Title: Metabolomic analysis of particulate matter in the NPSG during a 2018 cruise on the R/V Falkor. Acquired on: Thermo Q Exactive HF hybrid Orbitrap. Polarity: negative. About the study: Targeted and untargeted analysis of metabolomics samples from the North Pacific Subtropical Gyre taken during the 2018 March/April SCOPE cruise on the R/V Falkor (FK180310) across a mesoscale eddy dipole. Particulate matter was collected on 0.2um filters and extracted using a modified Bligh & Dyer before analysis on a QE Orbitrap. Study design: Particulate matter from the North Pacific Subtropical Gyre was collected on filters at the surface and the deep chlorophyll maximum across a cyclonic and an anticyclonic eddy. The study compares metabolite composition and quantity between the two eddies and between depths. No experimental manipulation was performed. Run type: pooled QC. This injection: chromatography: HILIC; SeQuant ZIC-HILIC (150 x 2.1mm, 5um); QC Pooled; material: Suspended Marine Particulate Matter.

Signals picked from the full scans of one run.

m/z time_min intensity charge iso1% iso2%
165.019 7.20 1.6e5 - - -
63.999 7.20 1.6e5 - - -
75.008 7.22 1.6e5 - - -
249.098 7.22 1.3e5 - - -
102.055 7.22 9.2e4 - - -
131.035 7.25 3.4e5 - - -
263.114 7.25 2.1e5 - - -
146.071 7.25 1.7e5 - - -
119.034 7.25 1.4e5 - - -
87.044 7.28 3.3e5 - - -
121.028 7.28 1.4e5 - - -
155.001 7.29 1.8e5 - - -
219.124 7.29 1.0e5 - - -
61.027 7.31 2.8e5 - - -
305.125 7.31 1.1e5 - - -
137.940 7.31 1.0e5 - - -
60.870 7.34 6.8e5 - - -
83.049 7.34 1.1e5 - - -
167.851 7.37 3.3e5 - - -
60.975 7.37 2.2e5 - - -
304.681 7.37 2.0e5 - - -
105.045 7.38 6.2e5 - - -
148.051 7.38 5.6e5 - - -
120.056 7.38 5.6e5 - - -
131.035 7.38 5.3e5 - - -
130.040 7.38 4.8e5 - - -
86.024 7.38 3.2e5 - - -
156.942 7.38 3.1e5 - - -
184.967 7.38 1.9e5 - - -
142.962 7.38 1.8e5 - - -
109.998 7.38 1.5e5 - - -
121.051 7.40 6.4e5 - - -
60.870 7.40 5.9e5 - - -
92.024 7.40 5.9e5 - - -
134.035 7.40 5.6e5 - - -
157.051 7.40 5.1e5 - - -
118.040 7.40 5.1e5 - - -
136.051 7.40 5.0e5 - - -
123.055 7.40 4.5e5 - - -
82.040 7.40 4.4e5 - - -
150.066 7.40 4.0e5 - - -
122.035 7.40 4.0e5 - - -
68.013 7.40 3.7e5 - - -
162.066 7.40 3.1e5 - - -
147.067 7.40 3.1e5 - - -
189.077 7.40 2.8e5 - - -
110.035 7.40 2.8e5 - - -
124.051 7.40 2.5e5 - - -
95.024 7.40 2.3e5 - - -
227.364 7.40 2.2e5 - - -
149.046 7.40 2.1e5 - - -
144.056 7.40 1.8e5 - - -
134.071 7.40 1.6e5 - - -
183.067 7.40 1.5e5 - - -
191.093 7.40 1.3e5 - - -
299.685 7.42 4.2e5 - - -
103.039 7.42 1.2e5 - - -
60.957 7.43 2.1e5 - - -
171.847 7.43 1.9e5 - - -
133.051 7.45 5.6e5 - - -
121.040 7.45 2.2e5 - - -
146.071 7.45 2.2e5 - - -
394.818 7.45 1.5e5 - - -
227.129 7.45 1.5e5 - - -
125.035 7.45 1.5e5 - - -
117.055 7.45 1.4e5 - - -
302.683 7.45 1.2e5 - - -
116.024 7.45 1.2e5 - - -
254.882 7.48 2.8e5 - - -
173.082 7.48 2.3e5 - - -
60.979 7.48 1.3e5 - - -
91.021 7.49 2.9e5 - - -
60.870 7.51 6.5e5 - - -
134.960 7.52 1.5e5 - - -
165.019 7.52 1.2e5 - - -
241.108 7.52 1.0e5 - - -
182.955 7.52 8.9e4 - - -
180.841 7.54 3.0e5 - - -
160.842 7.54 1.1e5 - - -
252.884 7.55 2.9e5 - - -
178.843 7.55 2.6e5 - - -
392.820 7.57 5.8e5 - - -
61.009 7.57 2.0e5 - - -
120.908 7.57 1.0e5 - - -
390.822 7.58 3.7e5 - - -
227.366 7.58 2.1e5 - - -
60.016 7.58 1.4e5 - - -
227.201 7.60 1.2e5 - - -
137.940 7.60 1.2e5 - - -
61.017 7.61 3.1e5 - - -
227.361 7.61 1.9e5 - - -
275.114 7.61 1.2e5 - - -
121.028 7.63 1.6e5 - - -
169.849 7.65 4.9e5 - - -
307.678 7.65 1.9e5 - - -
130.040 7.66 6.6e5 - - -
118.040 7.66 5.5e5 - - -
144.056 7.66 3.6e5 - - -
202.073 7.66 2.0e5 - - -
156.056 7.66 1.9e5 - - -
60.979 7.66 1.8e5 - - -
119.034 7.66 1.4e5 - - -
141.965 7.66 1.3e5 - - -
183.067 7.66 1.1e5 - - -
131.035 7.68 6.8e5 - - -
134.035 7.68 6.1e5 - - -
148.051 7.68 6.0e5 - - -
121.051 7.68 5.6e5 - - -
133.051 7.68 5.5e5 - - -
157.051 7.68 5.5e5 - - -
163.062 7.68 5.4e5 - - -
136.051 7.68 5.3e5 - - -
82.040 7.68 4.4e5 - - -
175.062 7.68 3.9e5 - - -
186.078 7.68 3.9e5 - - -
123.055 7.68 3.8e5 - - -
90.009 7.68 2.7e5 - - -
95.024 7.68 2.6e5 - - -
198.078 7.68 2.5e5 - - -
162.067 7.68 2.5e5 - - -
121.040 7.68 1.9e5 - - -
119.060 7.68 1.2e5 - - -
147.067 7.69 3.0e5 - - -
60.974 7.69 1.4e5 - - -
61.009 7.71 2.2e5 - - -
257.103 7.71 1.0e5 - - -
188.939 7.72 3.6e5 - - -
76.990 7.74 5.7e5 - - -
172.976 7.74 1.6e5 - - -
114.935 7.75 4.2e5 - - -
275.114 7.75 9.3e4 - - -
75.993 7.77 4.7e5 - - -
305.125 7.77 1.3e5 - - -
96.911 7.78 1.8e5 - - -
306.678 7.78 1.5e5 - - -
165.019 7.78 1.1e5 - - -
275.151 7.78 1.1e5 - - -
89.023 7.80 1.6e5 - - -
121.028 7.80 1.2e5 - - -
155.001 7.80 1.2e5 - - -
83.049 7.80 1.1e5 - - -
65.013 7.81 3.9e5 - - -
61.004 7.81 2.4e5 - - -
227.362 7.81 1.7e5 - - -
133.984 7.81 1.4e5 - - -
185.154 7.81 1.2e5 - - -
178.844 7.81 1.0e5 - - -
222.765 7.83 5.5e5 - - -
132.983 7.83 5.2e5 - - -
224.763 7.83 4.8e5 - - -
220.767 7.83 2.8e5 - - -
273.098 7.83 1.4e5 - - -
271.119 7.83 1.2e5 - - -
253.093 7.83 1.1e5 - - -
156.000 7.83 9.6e4 - - -
346.872 7.84 2.0e5 - - -
100.039 7.84 9.5e4 - - -
91.029 7.86 6.4e5 - - -
94.913 7.86 2.2e5 - - -
111.055 7.86 1.8e5 - - -
114.019 7.86 1.4e5 - - -
261.730 7.86 1.1e5 - - -
226.761 7.86 1.0e5 - - -
152.046 7.86 8.3e4 - - -
107.024 7.87 2.6e5 - - -
97.040 7.87 1.2e5 - - -
191.056 7.87 9.4e4 - - -
60.870 7.89 4.7e5 - - -
257.734 7.89 3.6e5 - - -
123.901 7.89 2.5e5 - - -
108.019 7.89 1.6e5 - - -
84.008 7.89 1.4e5 - - -
259.732 7.91 3.8e5 - - -
99.019 7.92 1.6e5 - - -
255.736 7.94 1.5e5 - - -
136.076 7.94 1.0e5 - - -
178.815 7.95 4.4e5 - - -
111.019 7.95 1.4e5 - - -
160.051 7.95 1.1e5 - - -
235.119 7.95 9.4e4 - - -
198.924 7.97 1.7e5 - - -
90.009 7.97 1.3e5 - - -
211.786 7.97 1.2e5 - - -
118.951 7.97 9.4e4 - - -
284.268 7.98 1.3e5 - - -
271.119 7.98 9.7e4 - - -
176.817 8.00 3.8e5 - - -
227.129 8.00 9.8e4 - - -
61.027 8.01 2.8e5 - - -
165.019 8.01 8.8e4 - - -
60.870 8.03 5.2e5 - - -
180.812 8.03 2.6e5 - - -
215.781 8.03 2.3e5 - - -
135.970 8.03 2.1e5 - - -
113.060 8.03 8.4e4 - - -
275.151 8.04 8.5e4 - - -
201.113 8.06 2.4e5 - - -
92.024 8.07 5.0e5 - - -
65.013 8.07 3.7e5 - - -
131.035 8.07 3.5e5 - - -
133.051 8.07 3.3e5 - - -
107.043 8.07 3.2e5 - - -
213.784 8.07 2.4e5 - - -
61.036 8.07 2.0e5 - - -
137.035 8.07 1.6e5 - - -
138.066 8.07 1.5e5 - - -
60.974 8.07 1.2e5 - - -
158.844 8.07 1.0e5 - - -
146.035 8.07 1.0e5 - - -
193.072 8.07 9.4e4 - - -
113.034 8.07 8.2e4 - - -
60.967 8.09 5.9e5 - - -
254.882 8.09 2.5e5 - - -
199.860 8.09 8.8e4 - - -
61.010 8.10 1.1e5 - - -
222.784 8.10 1.1e5 - - -
263.114 8.10 8.7e4 - - -
136.877 8.12 6.7e5 - - -
74.961 8.12 6.2e5 - - -
195.810 8.12 8.2e4 - - -
335.172 8.12 7.8e4 - - -
91.029 8.15 6.1e5 - - -
140.872 8.15 3.0e5 - - -
98.024 8.15 2.0e5 - - -
155.071 8.15 1.1e5 - - -
169.833 8.16 3.3e5 - - -
171.831 8.16 2.3e5 - - -
132.951 8.16 1.3e5 - - -
216.791 8.18 2.0e5 - - -
60.957 8.18 1.3e5 - - -
152.915 8.18 1.1e5 - - -
96.953 8.18 9.4e4 - - -
157.015 8.18 7.6e4 - - -
220.786 8.19 3.2e5 - - -
154.880 8.19 9.1e4 - - -
134.894 8.21 3.2e5 - - -
374.869 8.21 1.3e5 - - -
128.034 8.21 8.5e4 - - -
197.807 8.23 6.1e5 - - -
195.810 8.23 5.0e5 - - -
68.013 8.23 3.6e5 - - -
76.958 8.23 2.9e5 - - -
110.035 8.23 2.1e5 - - -
116.024 8.23 1.7e5 - - -
96.911 8.23 1.5e5 - - -
257.103 8.23 9.0e4 - - -
109.999 8.23 8.3e4 - - -
218.789 8.24 3.7e5 - - -
167.836 8.24 2.5e5 - - -
227.365 8.24 1.4e5 - - -
152.947 8.24 8.8e4 - - -
131.035 8.26 5.3e5 - - -
121.051 8.26 5.2e5 - - -
130.040 8.26 5.2e5 - - -
92.024 8.26 4.8e5 - - -
157.051 8.26 4.6e5 - - -
118.040 8.26 4.5e5 - - -
208.934 8.26 4.2e5 - - -
136.051 8.26 4.0e5 - - -
171.067 8.26 4.0e5 - - -
148.051 8.26 3.8e5 - - -
133.051 8.26 3.6e5 - - -
163.062 8.26 3.3e5 - - -
186.078 8.26 2.9e5 - - -
93.008 8.26 2.8e5 - - -
90.009 8.26 2.5e5 - - -
147.067 8.26 2.1e5 - - -
173.842 8.26 1.9e5 - - -
198.078 8.26 1.8e5 - - -
146.071 8.26 1.7e5 - - -
144.056 8.26 1.6e5 - - -
213.089 8.26 1.5e5 - - -
172.062 8.26 1.5e5 - - -
119.024 8.26 1.4e5 - - -
125.035 8.26 1.4e5 - - -
133.040 8.26 1.4e5 - - -
200.094 8.26 1.4e5 - - -
210.078 8.26 1.3e5 - - -
202.073 8.26 1.3e5 - - -
89.013 8.26 1.3e5 - - -
160.051 8.26 1.3e5 - - -
149.046 8.26 1.2e5 - - -
137.035 8.26 1.2e5 - - -
136.891 8.26 1.2e5 - - -
216.089 8.26 1.2e5 - - -
140.046 8.26 7.7e4 - - -
172.957 8.27 1.1e5 - - -
99.019 8.27 9.5e4 - - -
108.056 8.27 8.0e4 - - -
150.918 8.29 1.1e5 - - -
317.161 8.29 9.8e4 - - -
61.004 8.29 8.4e4 - - -
110.933 8.29 8.3e4 - - -
270.759 8.30 9.3e4 - - -
210.931 8.32 2.0e5 - - -
61.027 8.32 1.8e5 - - -
150.950 8.32 1.3e5 - - -
230.904 8.32 8.7e4 - - -
178.833 8.35 2.6e5 - - -
313.909 8.36 1.4e5 - - -
94.956 8.38 4.6e5 - - -
60.967 8.38 4.2e5 - - -
136.862 8.38 3.1e5 - - -
224.812 8.38 3.1e5 - - -
108.936 8.38 1.7e5 - - -
228.806 8.38 1.7e5 - - -
74.024 8.38 8.3e4 - - -
61.001 8.39 4.4e5 - - -
286.912 8.39 1.3e5 - - -
282.771 8.39 8.4e4 - - -
61.009 8.41 8.8e4 - - -
171.067 8.42 2.7e5 - - -
222.815 8.42 1.7e5 - - -
214.859 8.42 1.2e5 - - -
244.083 8.42 9.6e4 - - -
234.931 8.42 7.7e4 - - -
284.768 8.44 1.1e5 - - -
307.140 8.44 9.3e4 - - -
312.909 8.45 5.5e5 - - -
311.912 8.45 1.6e5 - - -
225.813 8.45 9.0e4 - - -
190.844 8.45 7.6e4 - - -
314.906 8.47 2.4e5 - - -
259.921 8.47 8.2e4 - - -
330.919 8.49 3.8e5 1 29 49
226.809 8.49 2.6e5 - - -
229.108 8.49 8.6e4 - - -
187.097 8.50 1.9e5 - - -
336.899 8.50 1.1e5 - - -
329.923 8.52 1.2e5 - - -
276.932 8.52 1.1e5 - - -
254.939 8.52 9.2e4 - - -
130.040 8.53 4.8e5 - - -
60.983 8.53 4.6e5 - - -
121.051 8.53 3.5e5 - - -
258.921 8.53 2.6e5 - - -
93.960 8.53 1.7e5 - - -
172.062 8.53 1.7e5 - - -
160.051 8.53 1.3e5 - - -
121.040 8.53 1.1e5 - - -
183.067 8.53 1.1e5 - - -
133.040 8.53 1.0e5 - - -
266.804 8.53 9.1e4 - - -
160.841 8.55 1.6e5 - - -
61.017 8.55 1.0e5 - - -
60.870 8.56 2.5e5 - - -
195.811 8.56 1.2e5 - - -
212.862 8.56 1.1e5 - - -
257.925 8.56 8.3e4 - - -
60.947 8.58 1.3e5 - - -
61.036 8.58 1.2e5 - - -
197.808 8.58 8.9e4 - - -
133.051 8.61 2.5e5 - - -
90.009 8.61 1.3e5 - - -
289.070 8.61 9.6e4 - - -
172.028 8.61 8.7e4 - - -
131.035 8.62 3.3e5 - - -
163.062 8.62 1.9e5 - - -
246.057 8.62 1.5e5 - - -
197.958 8.62 1.2e5 - - -
96.008 8.62 8.6e4 - - -
65.013 8.64 2.6e5 - - -
252.942 8.64 2.3e5 - - -
122.035 8.64 2.2e5 - - -
202.073 8.64 8.9e4 - - -
217.048 8.67 1.4e5 - - -
61.002 8.68 1.7e5 - - -
60.870 8.68 1.7e5 - - -
198.954 8.72 4.8e5 - - -
268.801 8.73 1.2e5 - - -
60.983 8.75 3.3e5 - - -
167.020 8.88 1.1e5 - - -
133.051 8.90 1.7e5 - - -
154.017 8.90 8.4e4 - - -
131.035 8.91 2.1e5 - - -
162.838 8.93 1.8e5 - - -
160.841 8.93 1.7e5 - - -
60.967 8.95 1.6e5 - - -
61.001 8.96 1.7e5 - - -
148.863 9.01 5.4e5 - - -
123.901 9.01 3.8e5 - - -
66.009 9.01 3.3e5 - - -
150.886 9.01 3.1e5 - - -
286.912 9.01 2.8e5 - - -
210.931 9.01 2.7e5 - - -
123.948 9.01 1.4e5 - - -
125.899 9.01 1.4e5 - - -
125.945 9.02 1.3e5 - - -
74.939 9.04 2.9e5 - - -
140.975 9.05 4.8e5 - - -
142.972 9.05 4.2e5 - - -
87.971 9.05 4.0e5 - - -
195.976 9.05 3.5e5 - - -
193.979 9.05 2.8e5 - - -
89.969 9.05 2.6e5 - - -
197.973 9.05 2.0e5 - - -
144.969 9.05 1.5e5 - - -
354.986 9.05 7.8e4 - - -
329.483 9.07 7.8e4 - - -
60.983 9.11 2.0e5 - - -
